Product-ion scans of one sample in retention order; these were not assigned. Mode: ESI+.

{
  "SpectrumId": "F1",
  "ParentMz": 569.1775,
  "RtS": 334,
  "x": [177.0537, 178.0567, 195.0648, 196.0676, 213.0706, 213.1145],
  "RelativeIntensity": [999, 130, 179, 41, 59, 41]
}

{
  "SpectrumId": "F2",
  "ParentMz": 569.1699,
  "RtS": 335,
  "x": [145.0274, 177.0543, 178.0599, 195.0626, 213.0766],
  "RelativeIntensity": [43, 999, 117, 279, 115]
}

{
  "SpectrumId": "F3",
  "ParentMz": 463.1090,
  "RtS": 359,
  "x": [287.0551, 313.0703, 314.0705, 343.0798, 344.0834, 367.0779, 368.0889, 379.0778, 397.0912, 409.0902, 427.0990, 427.1738, 428.1138, 445.1112],
  "RelativeIntensity": [311, 750, 146, 999, 180, 442, 110, 122, 189, 444, 376, 157, 118, 319]
}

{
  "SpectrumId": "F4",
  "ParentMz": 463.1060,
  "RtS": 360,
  "x": [287.0530, 313.0697, 314.0724, 343.0799, 344.0866, 353.0955, 367.0804, 368.0809, 379.0845, 397.0895, 409.0843, 427.1010, 445.1135, 446.1036],
  "RelativeIntensity": [390, 485, 153, 999, 111, 127, 422, 112, 159, 216, 269, 485, 251, 120]
}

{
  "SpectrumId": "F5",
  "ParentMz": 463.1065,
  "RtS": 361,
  "x": [287.0542, 288.0622, 313.0733, 314.0777, 343.0822, 344.0831, 367.0839, 368.0767, 397.0844, 409.0936, 410.0905, 427.1040, 428.1025, 445.1125],
  "RelativeIntensity": [591, 122, 742, 138, 999, 153, 470, 120, 197, 433, 116, 397, 122, 264]
}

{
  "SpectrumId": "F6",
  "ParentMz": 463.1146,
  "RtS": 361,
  "x": [287.0534, 288.0620, 313.0704, 314.0755, 343.0804, 344.0920, 353.1060, 367.0784, 397.0860, 398.0868, 409.0967, 427.1054, 428.1104, 445.1183],
  "RelativeIntensity": [577, 164, 779, 154, 999, 228, 118, 462, 205, 113, 330, 348, 177, 333]
}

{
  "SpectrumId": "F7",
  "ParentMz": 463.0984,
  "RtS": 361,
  "x": [287.0544, 288.0621, 313.0688, 314.0744, 343.0828, 344.0823, 367.0882, 379.0735, 391.0817, 397.0889, 409.0839, 427.1006, 445.1190, 446.1033],
  "RelativeIntensity": [591, 149, 661, 132, 999, 216, 397, 117, 114, 214, 207, 441, 260, 129]
}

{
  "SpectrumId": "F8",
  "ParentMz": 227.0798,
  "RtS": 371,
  "x": [97.9668, 107.0456, 135.0871, 136.0477, 137.0593, 148.0484, 149.0994, 163.1040, 163.9703, 166.0628, 177.0003, 181.0862, 182.0923],
  "RelativeIntensity": [53, 52, 43, 82, 88, 208, 60, 56, 44, 111, 53, 999, 108]
}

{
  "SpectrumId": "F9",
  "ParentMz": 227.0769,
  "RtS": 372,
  "x": [91.0568, 123.0430, 136.0466, 137.0642, 148.0508, 151.0823, 166.0644, 181.0860, 182.0876],
  "RelativeIntensity": [61, 43, 91, 82, 177, 57, 125, 999, 124]
}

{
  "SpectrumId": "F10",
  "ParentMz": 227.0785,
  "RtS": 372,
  "x": [137.0628, 148.0523, 151.0363, 166.0654, 181.0862, 182.0845],
  "RelativeIntensity": [60, 255, 42, 66, 999, 112]
}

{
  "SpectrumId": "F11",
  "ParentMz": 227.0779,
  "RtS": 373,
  "x": [137.0566, 138.0657, 148.0524, 149.0545, 166.0629, 181.0866, 182.0941],
  "RelativeIntensity": [78, 44, 145, 43, 108, 999, 115]
}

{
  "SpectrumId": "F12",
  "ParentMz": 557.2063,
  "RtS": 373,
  "x": [149.0624, 165.0917, 177.0552, 178.0550, 183.1013, 195.0670, 196.0665, 341.1308, 359.1490],
  "RelativeIntensity": [124, 141, 999, 95, 68, 208, 52, 79, 77]
}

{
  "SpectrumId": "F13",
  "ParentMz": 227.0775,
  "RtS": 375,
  "x": [136.0526, 137.0602, 138.0655, 148.0508, 151.0721, 166.0611, 181.0869, 182.0899],
  "RelativeIntensity": [44, 72, 47, 169, 43, 141, 999, 84]
}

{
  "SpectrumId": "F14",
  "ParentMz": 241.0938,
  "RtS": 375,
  "x": [73.0271, 79.0563, 95.0853, 96.0575, 139.0654, 149.0625, 152.0520, 153.0491, 154.0648, 155.0687, 167.0741, 181.0836, 195.0650, 196.0681],
  "RelativeIntensity": [271, 84, 63, 81, 95, 70, 73, 81, 664, 80, 134, 89, 999, 122]
}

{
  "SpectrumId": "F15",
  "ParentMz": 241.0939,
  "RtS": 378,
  "x": [73.0283, 109.0671, 124.0506, 137.0562, 139.0402, 139.0759, 152.0471, 154.0619, 155.0630, 167.0708, 181.0869, 195.0657, 196.0671, 223.0994],
  "RelativeIntensity": [166, 42, 46, 42, 111, 122, 131, 652, 88, 77, 50, 999, 89, 54]
}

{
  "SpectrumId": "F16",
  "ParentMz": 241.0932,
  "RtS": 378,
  "x": [73.0284, 122.0350, 124.0556, 139.0402, 139.0762, 152.0496, 154.0627, 155.0666, 165.0851, 166.0602, 167.0685, 180.0785, 195.0660, 196.0720],
  "RelativeIntensity": [227, 47, 70, 54, 128, 156, 736, 72, 49, 41, 125, 44, 999, 60]
}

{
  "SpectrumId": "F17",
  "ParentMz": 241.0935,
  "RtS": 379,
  "x": [73.0301, 79.0527, 109.0669, 139.0363, 139.0748, 152.0490, 153.0565, 154.0632, 155.0664, 167.0707, 180.0771, 181.0811, 195.0664, 196.0643],
  "RelativeIntensity": [183, 57, 56, 62, 193, 159, 62, 627, 80, 87, 79, 56, 999, 167]
}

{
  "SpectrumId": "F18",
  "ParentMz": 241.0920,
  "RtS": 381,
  "x": [73.0289, 109.0644, 124.0521, 139.0404, 139.0746, 152.0455, 154.0629, 155.0625, 159.1230, 162.0668, 167.0709, 180.0728, 195.0662, 196.0665],
  "RelativeIntensity": [216, 62, 97, 102, 112, 248, 619, 78, 61, 53, 95, 55, 999, 143]
}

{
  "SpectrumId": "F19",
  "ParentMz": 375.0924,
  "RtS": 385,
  "x": [105.0689, 121.0673, 149.0592, 163.0383, 164.0402, 175.0386, 177.0536, 181.0521, 195.0639, 293.0817],
  "RelativeIntensity": [59, 90, 297, 999, 110, 57, 454, 152, 41, 41]
}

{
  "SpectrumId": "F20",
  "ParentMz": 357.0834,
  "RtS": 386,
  "x": [123.0489, 131.0494, 135.0457, 145.0258, 163.0405, 164.0427, 175.0381, 177.0553, 178.0551, 181.0428, 217.0432, 225.0998, 247.0651, 267.0995],
  "RelativeIntensity": [208, 140, 129, 92, 999, 112, 559, 703, 123, 94, 111, 108, 162, 99]
}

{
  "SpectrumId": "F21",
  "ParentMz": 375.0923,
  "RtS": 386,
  "x": [93.0674, 121.0639, 147.0359, 149.0602, 150.0651, 159.0430, 163.0389, 164.0427, 175.0384, 177.0569, 178.0568, 181.0465, 195.0688, 311.1044],
  "RelativeIntensity": [57, 229, 42, 300, 69, 48, 999, 80, 46, 462, 52, 176, 77, 53]
}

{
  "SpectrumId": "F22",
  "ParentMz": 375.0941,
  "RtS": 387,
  "x": [121.0632, 135.0450, 149.0590, 159.0490, 163.0391, 164.0416, 177.0549, 178.0583, 181.0493, 195.0661, 265.0837],
  "RelativeIntensity": [75, 44, 303, 47, 999, 67, 345, 62, 140, 78, 49]
}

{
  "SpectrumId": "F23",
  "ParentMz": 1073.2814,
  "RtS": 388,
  "x": [163.0379, 177.0509, 181.0470, 195.0635, 325.0856, 357.0962, 358.1031, 375.1067, 376.1072, 535.1707, 537.1640],
  "RelativeIntensity": [420, 163, 180, 139, 47, 638, 143, 999, 283, 50, 109]
}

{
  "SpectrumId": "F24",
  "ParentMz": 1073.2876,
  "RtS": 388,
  "x": [163.0388, 164.0433, 177.0564, 181.0476, 195.0637, 325.0948, 357.0967, 358.0969, 375.1082, 376.1146, 537.1694],
  "RelativeIntensity": [383, 48, 97, 110, 173, 53, 906, 113, 999, 259, 76]
}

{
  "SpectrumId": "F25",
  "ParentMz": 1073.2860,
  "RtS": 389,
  "x": [163.0384, 177.0552, 181.0506, 195.0659, 357.0959, 358.1033, 375.1076, 376.1093, 537.1688],
  "RelativeIntensity": [394, 107, 80, 204, 800, 135, 999, 212, 58]
}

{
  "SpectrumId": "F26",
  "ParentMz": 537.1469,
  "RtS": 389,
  "x": [121.0593, 149.0612, 163.0413, 163.1180, 164.0524, 177.0545, 178.0686, 181.0510, 195.0626, 196.0667, 311.1048, 325.1004, 357.0886],
  "RelativeIntensity": [55, 142, 999, 48, 75, 476, 151, 329, 185, 45, 69, 112, 220]
}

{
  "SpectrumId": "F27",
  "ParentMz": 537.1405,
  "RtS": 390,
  "x": [127.0519, 149.0614, 163.0388, 164.0424, 177.0543, 181.0517, 182.0514, 195.0661, 196.0750, 225.0989, 307.0766, 321.0778, 340.1732, 357.0902],
  "RelativeIntensity": [46, 106, 999, 140, 559, 346, 44, 107, 44, 48, 64, 54, 46, 303]
}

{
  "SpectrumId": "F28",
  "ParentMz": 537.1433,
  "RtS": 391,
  "x": [149.0569, 163.0377, 164.0410, 177.0540, 178.0560, 181.0495, 195.0634, 247.0586, 357.0938, 358.0970],
  "RelativeIntensity": [72, 999, 106, 215, 83, 143, 87, 56, 97, 57]
}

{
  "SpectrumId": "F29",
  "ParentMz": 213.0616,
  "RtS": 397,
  "x": [65.0373, 93.0346, 95.0503, 111.0440, 123.0459, 124.0525, 125.0606, 138.0690, 139.0382, 140.0413, 152.0471, 154.0619, 155.0664, 169.0832],
  "RelativeIntensity": [51, 132, 62, 175, 164, 50, 60, 269, 549, 53, 70, 999, 76, 63]
}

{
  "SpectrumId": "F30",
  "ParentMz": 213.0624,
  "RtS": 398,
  "x": [65.0383, 93.0334, 96.0571, 108.0565, 111.0461, 123.0443, 124.0501, 125.0593, 138.0673, 139.0388, 153.0520, 154.0630, 155.0643, 195.0642],
  "RelativeIntensity": [71, 97, 60, 53, 71, 182, 90, 78, 356, 611, 50, 999, 49, 60]
}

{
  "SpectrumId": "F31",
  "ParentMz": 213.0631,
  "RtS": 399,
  "x": [65.0385, 93.0334, 95.0498, 96.0571, 111.0431, 123.0434, 124.0497, 138.0685, 139.0396, 154.0624, 155.0679, 169.0849, 195.0679],
  "RelativeIntensity": [46, 138, 61, 43, 169, 207, 90, 319, 413, 999, 96, 60, 44]
}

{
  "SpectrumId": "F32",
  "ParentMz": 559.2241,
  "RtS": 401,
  "x": [121.0985, 149.0565, 149.0898, 167.0666, 167.1076, 168.1067, 177.0553, 178.0576, 185.1150, 195.0665, 203.1232, 343.1513, 361.1658, 379.2081],
  "RelativeIntensity": [85, 134, 55, 116, 728, 50, 999, 163, 166, 296, 108, 125, 140, 79]
}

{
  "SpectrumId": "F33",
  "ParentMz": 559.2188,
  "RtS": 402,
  "x": [149.0649, 149.0915, 167.0690, 167.1049, 168.1101, 177.0542, 178.0583, 185.1187, 195.0663, 196.0708, 203.1310, 343.1579, 361.1788, 379.1775],
  "RelativeIntensity": [80, 120, 175, 532, 76, 999, 103, 327, 285, 84, 192, 142, 103, 104]
}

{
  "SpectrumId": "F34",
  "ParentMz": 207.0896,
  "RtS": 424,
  "x": [91.0542, 105.0712, 115.0585, 121.0658, 131.0501, 133.0644, 149.0588, 161.0598, 162.0647, 163.0742, 175.0780, 176.0831, 177.0542, 177.0856],
  "RelativeIntensity": [115, 196, 169, 128, 150, 440, 126, 999, 132, 132, 184, 696, 242, 140]
}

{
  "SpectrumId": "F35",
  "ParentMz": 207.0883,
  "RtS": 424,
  "x": [79.0537, 105.0712, 107.0483, 115.0547, 129.0346, 131.0476, 133.0646, 147.0783, 149.0597, 161.0602, 162.0624, 175.0741, 176.0832, 177.0608],
  "RelativeIntensity": [83, 111, 75, 90, 73, 116, 330, 88, 121, 999, 153, 103, 699, 150]
}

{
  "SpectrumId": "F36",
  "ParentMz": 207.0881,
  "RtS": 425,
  "x": [91.0543, 105.0709, 115.0544, 121.0645, 131.0477, 133.0648, 149.0586, 161.0601, 162.0625, 163.0735, 175.0746, 176.0835, 177.0538, 177.0831],
  "RelativeIntensity": [117, 108, 64, 90, 105, 330, 141, 999, 111, 84, 97, 679, 155, 108]
}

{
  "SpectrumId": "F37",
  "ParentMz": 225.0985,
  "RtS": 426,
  "x": [109.0626, 121.0631, 136.0519, 137.0598, 138.0675, 148.0497, 151.0763, 154.0636, 164.0841, 166.0662, 167.0683, 179.0712, 181.0854, 182.0881],
  "RelativeIntensity": [200, 219, 280, 202, 604, 393, 848, 317, 193, 224, 775, 224, 999, 240]
}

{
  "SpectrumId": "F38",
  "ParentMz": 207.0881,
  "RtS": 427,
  "x": [105.0702, 115.0536, 121.0653, 131.0493, 133.0652, 145.0651, 149.0610, 161.0602, 162.0632, 163.0739, 175.0753, 176.0835, 177.0551, 177.0811],
  "RelativeIntensity": [98, 66, 67, 90, 356, 75, 134, 999, 141, 66, 81, 687, 155, 85]
}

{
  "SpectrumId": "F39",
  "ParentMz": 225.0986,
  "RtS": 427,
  "x": [121.0642, 136.0493, 138.0670, 148.0517, 151.0751, 154.0612, 161.0576, 165.0537, 166.0622, 167.0700, 179.0702, 180.0771, 181.0857, 182.0954],
  "RelativeIntensity": [305, 352, 582, 288, 919, 338, 265, 233, 618, 787, 239, 225, 999, 192]
}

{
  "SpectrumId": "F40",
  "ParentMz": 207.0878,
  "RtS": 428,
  "x": [91.0545, 105.0697, 115.0544, 131.0483, 133.0650, 145.0650, 149.0598, 161.0599, 162.0649, 163.0748, 175.0747, 176.0832, 177.0550, 177.0833],
  "RelativeIntensity": [59, 106, 71, 100, 337, 66, 126, 999, 95, 61, 73, 661, 129, 86]
}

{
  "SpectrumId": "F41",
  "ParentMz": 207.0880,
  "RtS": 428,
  "x": [103.0533, 105.0696, 115.0542, 121.0648, 131.0488, 133.0647, 145.0650, 149.0598, 161.0598, 162.0645, 175.0755, 176.0835, 177.0546, 177.0828],
  "RelativeIntensity": [65, 105, 70, 72, 105, 345, 70, 136, 999, 109, 83, 693, 153, 100]
}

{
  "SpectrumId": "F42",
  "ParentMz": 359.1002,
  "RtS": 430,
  "x": [119.0483, 121.0641, 147.0439, 148.0496, 149.0597, 150.0630, 159.0474, 165.0542, 177.0556, 178.0555, 195.0659],
  "RelativeIntensity": [68, 145, 999, 89, 338, 56, 61, 197, 359, 67, 45]
}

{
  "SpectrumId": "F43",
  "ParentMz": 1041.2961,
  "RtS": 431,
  "x": [147.0449, 148.0477, 165.0544, 177.0559, 195.0653, 341.1013, 342.1054, 359.1117, 360.1131, 521.1559],
  "RelativeIntensity": [472, 41, 154, 211, 207, 999, 222, 924, 190, 54]
}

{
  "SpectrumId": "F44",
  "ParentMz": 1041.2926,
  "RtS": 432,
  "x": [147.0444, 148.0492, 165.0546, 177.0559, 195.0650, 341.1015, 342.1053, 359.1121, 360.1151, 521.1668],
  "RelativeIntensity": [565, 50, 160, 215, 188, 999, 175, 993, 196, 47]
}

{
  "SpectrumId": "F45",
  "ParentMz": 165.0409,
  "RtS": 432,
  "x": [65.0394, 91.0545, 92.0617, 119.0495, 120.0515, 121.0589, 147.0454],
  "RelativeIntensity": [69, 999, 46, 807, 60, 63, 120]
}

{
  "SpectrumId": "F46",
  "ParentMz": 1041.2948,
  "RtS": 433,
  "x": [147.0436, 148.0480, 165.0549, 177.0551, 195.0662, 341.1027, 342.1049, 359.1114, 360.1179, 521.1797],
  "RelativeIntensity": [465, 49, 139, 175, 177, 955, 160, 999, 199, 40]
}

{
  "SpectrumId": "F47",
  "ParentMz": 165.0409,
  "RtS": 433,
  "x": [65.0379, 77.0386, 91.0540, 92.0545, 119.0496, 120.0511, 147.0427],
  "RelativeIntensity": [151, 71, 999, 45, 740, 64, 274]
}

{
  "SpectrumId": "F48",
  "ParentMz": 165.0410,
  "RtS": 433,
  "x": [65.0386, 77.0369, 91.0543, 92.0566, 119.0487, 120.0501, 147.0434],
  "RelativeIntensity": [190, 91, 999, 72, 727, 68, 204]
}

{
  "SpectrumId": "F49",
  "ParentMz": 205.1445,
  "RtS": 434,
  "x": [91.0530, 105.0710, 115.0530, 121.0642, 131.0496, 131.0868, 132.0569, 133.0654, 145.0642, 147.0814, 149.0611, 161.0604, 176.0832, 177.0556],
  "RelativeIntensity": [149, 117, 63, 119, 97, 71, 62, 294, 79, 65, 83, 999, 657, 198]
}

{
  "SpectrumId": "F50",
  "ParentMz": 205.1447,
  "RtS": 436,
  "x": [91.0531, 105.0691, 115.0526, 117.0691, 121.0653, 131.0847, 133.0648, 145.0666, 145.1008, 149.0588, 161.0596, 176.0838, 177.0553, 187.1490],
  "RelativeIntensity": [139, 173, 90, 78, 82, 180, 408, 103, 110, 132, 999, 515, 129, 95]
}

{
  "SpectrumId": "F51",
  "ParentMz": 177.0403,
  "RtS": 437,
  "x": [71.0111, 77.0384, 78.0451, 79.0539, 91.0549, 93.0708, 103.0542, 105.0696, 121.0652, 131.0491, 133.0687, 149.0587, 159.0443, 162.0294],
  "RelativeIntensity": [150, 999, 141, 352, 728, 394, 770, 553, 376, 705, 133, 138, 308, 138]
}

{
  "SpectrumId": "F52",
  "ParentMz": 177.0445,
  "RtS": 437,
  "x": [77.0385, 79.0543, 91.0545, 93.0704, 95.0505, 103.0548, 104.0562, 105.0433, 105.0706, 121.0635, 131.0484, 132.0543, 159.0434, 162.0304],
  "RelativeIntensity": [999, 569, 746, 536, 103, 728, 190, 176, 693, 468, 613, 207, 175, 128]
}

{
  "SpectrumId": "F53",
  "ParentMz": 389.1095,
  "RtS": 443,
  "x": [121.0648, 145.0271, 149.0592, 177.0549, 178.0576, 195.0651],
  "RelativeIntensity": [57, 93, 127, 999, 138, 133]
}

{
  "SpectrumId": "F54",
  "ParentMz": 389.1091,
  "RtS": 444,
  "x": [121.0643, 145.0299, 149.0600, 177.0547, 178.0573, 195.0650],
  "RelativeIntensity": [45, 99, 113, 999, 118, 105]
}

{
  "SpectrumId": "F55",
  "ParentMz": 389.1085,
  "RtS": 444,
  "x": [121.0651, 145.0299, 149.0601, 177.0551, 178.0574, 195.0664],
  "RelativeIntensity": [72, 76, 127, 999, 118, 108]
}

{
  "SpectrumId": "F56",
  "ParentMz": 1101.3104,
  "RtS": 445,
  "x": [177.0553, 178.0595, 195.0648, 196.0682, 339.1100, 371.1128, 372.1155, 373.1189, 389.1238, 390.1224, 551.1749],
  "RelativeIntensity": [822, 87, 337, 51, 67, 704, 164, 44, 999, 223, 88]
}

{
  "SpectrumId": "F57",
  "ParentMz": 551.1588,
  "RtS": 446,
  "x": [177.0547, 178.0578, 179.0710, 195.0654, 371.1143],
  "RelativeIntensity": [999, 106, 67, 262, 72]
}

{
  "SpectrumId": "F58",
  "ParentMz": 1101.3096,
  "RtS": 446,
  "x": [177.0550, 178.0568, 195.0667, 339.1099, 371.1130, 372.1144, 389.1240, 390.1253, 391.1421, 551.1666],
  "RelativeIntensity": [801, 80, 320, 96, 797, 160, 999, 208, 50, 76]
}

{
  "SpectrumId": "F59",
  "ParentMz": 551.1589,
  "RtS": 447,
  "x": [177.0547, 178.0559, 179.0694, 195.0656, 197.0796, 371.1146],
  "RelativeIntensity": [999, 125, 96, 302, 48, 82]
}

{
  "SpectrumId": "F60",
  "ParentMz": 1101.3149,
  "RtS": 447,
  "x": [177.0543, 178.0569, 195.0659, 196.0666, 339.1039, 371.1130, 372.1179, 373.1226, 389.1240, 390.1262, 391.1389, 551.1729],
  "RelativeIntensity": [761, 72, 341, 41, 80, 723, 109, 44, 999, 268, 108, 92]
}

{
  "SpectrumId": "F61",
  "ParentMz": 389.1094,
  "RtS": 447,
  "x": [145.0286, 149.0599, 177.0545, 178.0576, 195.0650],
  "RelativeIntensity": [101, 129, 999, 106, 111]
}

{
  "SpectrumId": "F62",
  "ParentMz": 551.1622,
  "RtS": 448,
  "x": [177.0550, 178.0595, 179.0692, 195.0658, 197.0820, 371.1153],
  "RelativeIntensity": [999, 100, 154, 365, 71, 70]
}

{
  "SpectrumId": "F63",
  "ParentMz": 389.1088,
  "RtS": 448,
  "x": [121.0657, 145.0274, 149.0595, 177.0551, 178.0592, 195.0651],
  "RelativeIntensity": [59, 136, 139, 999, 114, 105]
}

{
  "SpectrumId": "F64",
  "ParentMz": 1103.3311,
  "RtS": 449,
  "x": [177.0551, 178.0559, 195.0647, 196.0714, 197.0795, 339.1047, 371.1127, 372.1141, 373.1324, 389.1249, 390.1273, 391.1368, 392.1496, 553.1927],
  "RelativeIntensity": [883, 121, 512, 113, 138, 137, 853, 273, 126, 999, 303, 566, 83, 151]
}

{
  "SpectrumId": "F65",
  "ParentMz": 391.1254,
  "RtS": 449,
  "x": [121.0639, 145.0292, 149.0610, 177.0550, 178.0579, 195.0650],
  "RelativeIntensity": [59, 125, 112, 999, 210, 134]
}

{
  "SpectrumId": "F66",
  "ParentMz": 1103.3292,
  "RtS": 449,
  "x": [177.0552, 178.0591, 195.0654, 197.0829, 339.1117, 371.1116, 372.1130, 373.1252, 389.1223, 390.1234, 391.1392, 392.1362, 551.1727, 553.1932],
  "RelativeIntensity": [883, 137, 602, 160, 107, 700, 176, 182, 999, 230, 693, 97, 76, 141]
}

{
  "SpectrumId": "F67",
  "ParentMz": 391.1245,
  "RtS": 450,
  "x": [81.0695, 121.0659, 145.0310, 149.0621, 177.0543, 178.0584, 179.0730, 195.0648],
  "RelativeIntensity": [42, 44, 62, 103, 999, 210, 65, 176]
}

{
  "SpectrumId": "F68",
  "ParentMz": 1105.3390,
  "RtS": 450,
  "x": [177.0560, 178.0557, 179.0726, 195.0668, 197.0824, 341.1227, 371.1109, 372.1248, 373.1325, 389.1237, 390.1288, 391.1387, 392.1435, 553.1905],
  "RelativeIntensity": [521, 109, 136, 653, 212, 80, 212, 151, 219, 470, 169, 999, 190, 278]
}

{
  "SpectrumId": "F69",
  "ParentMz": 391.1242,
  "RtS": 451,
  "x": [121.0683, 145.0311, 149.0625, 177.0554, 178.0593, 179.0709, 195.0647],
  "RelativeIntensity": [43, 92, 117, 999, 189, 89, 122]
}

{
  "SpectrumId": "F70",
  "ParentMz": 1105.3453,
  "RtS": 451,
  "x": [177.0525, 178.0594, 179.0688, 195.0642, 197.0815, 341.1163, 371.1102, 372.1106, 373.1301, 389.1246, 390.1270, 391.1374, 392.1427, 553.1944],
  "RelativeIntensity": [456, 118, 158, 686, 254, 115, 266, 153, 211, 401, 139, 999, 202, 268]
}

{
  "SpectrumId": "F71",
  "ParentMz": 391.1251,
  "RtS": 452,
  "x": [81.0698, 145.0302, 149.0567, 177.0545, 178.0584, 179.0686, 195.0668],
  "RelativeIntensity": [46, 131, 169, 999, 226, 109, 143]
}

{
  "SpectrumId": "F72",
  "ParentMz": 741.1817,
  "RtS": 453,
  "x": [177.0547, 178.0558, 267.0934, 445.1110, 457.1177, 458.1081, 511.1434, 621.1645, 645.1504, 687.1681, 705.1893, 706.1835, 723.1935, 724.1937],
  "RelativeIntensity": [999, 186, 71, 74, 267, 94, 77, 204, 88, 82, 147, 87, 295, 231]
}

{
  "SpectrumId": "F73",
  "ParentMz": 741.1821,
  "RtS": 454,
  "x": [177.0546, 178.0577, 355.0874, 379.0787, 409.1016, 457.1099, 458.1270, 475.1136, 511.1140, 547.1395, 621.1613, 705.1849, 723.1910, 724.1946],
  "RelativeIntensity": [999, 104, 68, 81, 69, 496, 144, 71, 74, 70, 152, 129, 244, 136]
}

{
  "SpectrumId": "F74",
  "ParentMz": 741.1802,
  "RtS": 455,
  "x": [177.0546, 178.0562, 409.0911, 439.0974, 457.1091, 458.1096, 511.1141, 621.1635, 622.1652, 645.1611, 675.1624, 705.1780, 723.1918, 724.1866],
  "RelativeIntensity": [999, 94, 93, 89, 473, 92, 75, 241, 87, 93, 100, 187, 253, 148]
}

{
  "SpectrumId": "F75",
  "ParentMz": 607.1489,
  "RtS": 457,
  "x": [125.0212, 127.0393, 147.0453, 148.0500, 149.0598, 165.0560, 167.0706, 177.0565, 195.0671, 231.0460, 259.0425, 341.1041, 342.1021, 425.1025],
  "RelativeIntensity": [134, 148, 999, 131, 219, 321, 135, 696, 342, 91, 91, 262, 100, 180]
}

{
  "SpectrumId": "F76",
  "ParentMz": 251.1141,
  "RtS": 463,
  "x": [67.0541, 81.0694, 91.0547, 93.0692, 95.0850, 105.0699, 107.0875, 117.0687, 119.0870, 121.0648, 131.0868, 145.1000, 159.1171, 177.1277],
  "RelativeIntensity": [390, 547, 481, 586, 559, 565, 420, 670, 612, 437, 548, 590, 999, 533]
}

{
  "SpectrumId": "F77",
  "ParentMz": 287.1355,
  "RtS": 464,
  "x": [81.0721, 95.0848, 105.0686, 109.0984, 119.0836, 143.0873, 145.1006, 159.1169, 163.1119, 169.1006, 177.1267, 205.1235, 206.1284, 223.1343],
  "RelativeIntensity": [102, 115, 117, 142, 254, 109, 237, 452, 115, 125, 621, 999, 106, 205]
}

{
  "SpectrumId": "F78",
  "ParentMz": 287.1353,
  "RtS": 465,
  "x": [81.0688, 107.0845, 109.0986, 119.0868, 143.0876, 145.1024, 149.1322, 159.1173, 163.1119, 177.1277, 187.1104, 205.1233, 206.1239, 223.1338],
  "RelativeIntensity": [115, 84, 96, 225, 79, 140, 95, 473, 123, 570, 104, 999, 179, 224]
}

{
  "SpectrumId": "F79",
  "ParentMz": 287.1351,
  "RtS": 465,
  "x": [81.0688, 109.1009, 117.0713, 119.0857, 145.0997, 149.1291, 159.1186, 163.1133, 177.1278, 178.1328, 187.1145, 205.1228, 206.1283, 223.1324],
  "RelativeIntensity": [105, 183, 82, 238, 224, 77, 491, 76, 510, 100, 110, 999, 139, 240]
}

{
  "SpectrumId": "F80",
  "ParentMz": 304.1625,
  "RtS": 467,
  "x": [119.0870, 133.1027, 145.0994, 147.0837, 159.1154, 165.0896, 169.1044, 177.1269, 187.1113, 205.1219, 206.1245, 223.1329, 224.1365, 251.1274],
  "RelativeIntensity": [116, 52, 67, 79, 297, 88, 58, 251, 83, 999, 117, 385, 95, 235]
}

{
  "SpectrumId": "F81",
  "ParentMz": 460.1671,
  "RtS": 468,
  "x": [85.0283, 87.0056, 97.0295, 99.0464, 105.0180, 109.0264, 127.0386, 145.0485, 154.0592, 159.0293, 163.0747, 195.1005, 196.1096, 231.0498],
  "RelativeIntensity": [639, 125, 122, 149, 448, 422, 999, 545, 92, 189, 172, 756, 162, 115]
}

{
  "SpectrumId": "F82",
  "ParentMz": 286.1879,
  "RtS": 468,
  "x": [81.0691, 83.0493, 93.0697, 95.0862, 105.0692, 119.0856, 133.0993, 145.1037, 159.1172, 167.1091, 177.1330, 205.1230, 223.1317, 251.1672],
  "RelativeIntensity": [188, 214, 187, 154, 193, 426, 161, 182, 333, 181, 428, 999, 260, 446]
}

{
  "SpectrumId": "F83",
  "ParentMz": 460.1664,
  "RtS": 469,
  "x": [85.0277, 87.0076, 97.0271, 99.0426, 105.0193, 109.0283, 127.0378, 145.0484, 146.0509, 159.0307, 195.1023, 196.1009, 231.0538, 248.0764],
  "RelativeIntensity": [649, 202, 260, 207, 614, 479, 864, 505, 101, 449, 999, 189, 220, 105]
}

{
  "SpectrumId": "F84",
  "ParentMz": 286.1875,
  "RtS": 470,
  "x": [83.0488, 95.0850, 107.0843, 119.0879, 121.0989, 139.1155, 149.0932, 159.1174, 167.1086, 177.1290, 205.1229, 205.1531, 251.1647, 252.1670],
  "RelativeIntensity": [363, 179, 177, 155, 189, 198, 145, 193, 232, 201, 499, 431, 999, 216]
}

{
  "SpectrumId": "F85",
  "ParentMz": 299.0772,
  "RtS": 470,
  "x": [77.0406, 103.0503, 105.0329, 106.0405, 121.0674, 121.1176, 131.0484, 147.0841, 159.0450, 161.1321, 177.0530, 178.0569, 203.1376, 221.1530],
  "RelativeIntensity": [123, 110, 999, 78, 71, 62, 121, 56, 117, 61, 250, 95, 60, 103]
}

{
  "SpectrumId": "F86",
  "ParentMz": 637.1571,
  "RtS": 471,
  "x": [127.0390, 145.0482, 149.0589, 159.0310, 175.0415, 177.0544, 178.0568, 195.0679, 196.0682, 231.0523, 335.0911, 353.1032, 371.1105, 425.1068],
  "RelativeIntensity": [80, 64, 51, 40, 50, 999, 126, 226, 41, 45, 42, 43, 149, 64]
}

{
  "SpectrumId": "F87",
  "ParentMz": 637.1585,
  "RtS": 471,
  "x": [127.0393, 145.0490, 149.0622, 177.0539, 178.0592, 195.0658, 325.1088, 353.0980, 371.1106, 425.1082],
  "RelativeIntensity": [68, 92, 79, 999, 109, 268, 42, 58, 95, 43]
}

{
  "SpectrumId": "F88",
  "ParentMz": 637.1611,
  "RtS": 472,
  "x": [127.0390, 145.0259, 145.0507, 149.0580, 167.0692, 177.0549, 178.0572, 195.0662, 196.0740, 231.0496, 371.1125, 425.1015],
  "RelativeIntensity": [71, 43, 79, 51, 46, 999, 95, 241, 47, 67, 111, 54]
}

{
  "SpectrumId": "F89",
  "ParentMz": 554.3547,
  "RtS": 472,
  "x": [177.0549, 179.0716, 181.0887, 195.0633, 195.1049, 251.1631, 252.1648, 269.1651, 270.2051, 285.1694, 286.2010, 287.1988],
  "RelativeIntensity": [41, 113, 83, 55, 45, 789, 122, 102, 41, 43, 999, 126]
}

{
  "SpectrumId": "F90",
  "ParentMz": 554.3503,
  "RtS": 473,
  "x": [175.0385, 177.0544, 179.0724, 181.0816, 195.0666, 197.0856, 211.1245, 221.1396, 251.1631, 252.1659, 269.1676, 286.2030, 287.1991, 288.2111],
  "RelativeIntensity": [169, 317, 91, 153, 166, 95, 54, 74, 999, 100, 201, 857, 221, 60]
}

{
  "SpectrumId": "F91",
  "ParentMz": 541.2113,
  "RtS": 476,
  "x": [121.1012, 149.0597, 149.0955, 167.0731, 167.1057, 177.0552, 178.0589, 195.0649, 196.0658, 325.1441, 343.1561, 344.1524],
  "RelativeIntensity": [203, 285, 166, 119, 231, 999, 167, 442, 54, 73, 161, 53]
}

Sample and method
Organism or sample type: Eremophila spathulata
Instrument: micrOTOF-Q II
Study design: Leaf extracts of 291 species and subspecies of the plant tribe Myoporeae, mainly Eremophila, were profiled by untargeted LC-MS/MS to build a molecular network of chemical diversity. Samples are grouped by phylogenetic clade, leaf traits, pollination, distribution and traditional use. Pooled QC samples are included.
Phylogenetic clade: h11
Material: leaf extract
Setting: eremean
Dataset: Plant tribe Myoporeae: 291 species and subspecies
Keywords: Eremophila, Scrophulariaceae, Myoporeae, diterpenoid, serrulatane, viscidane
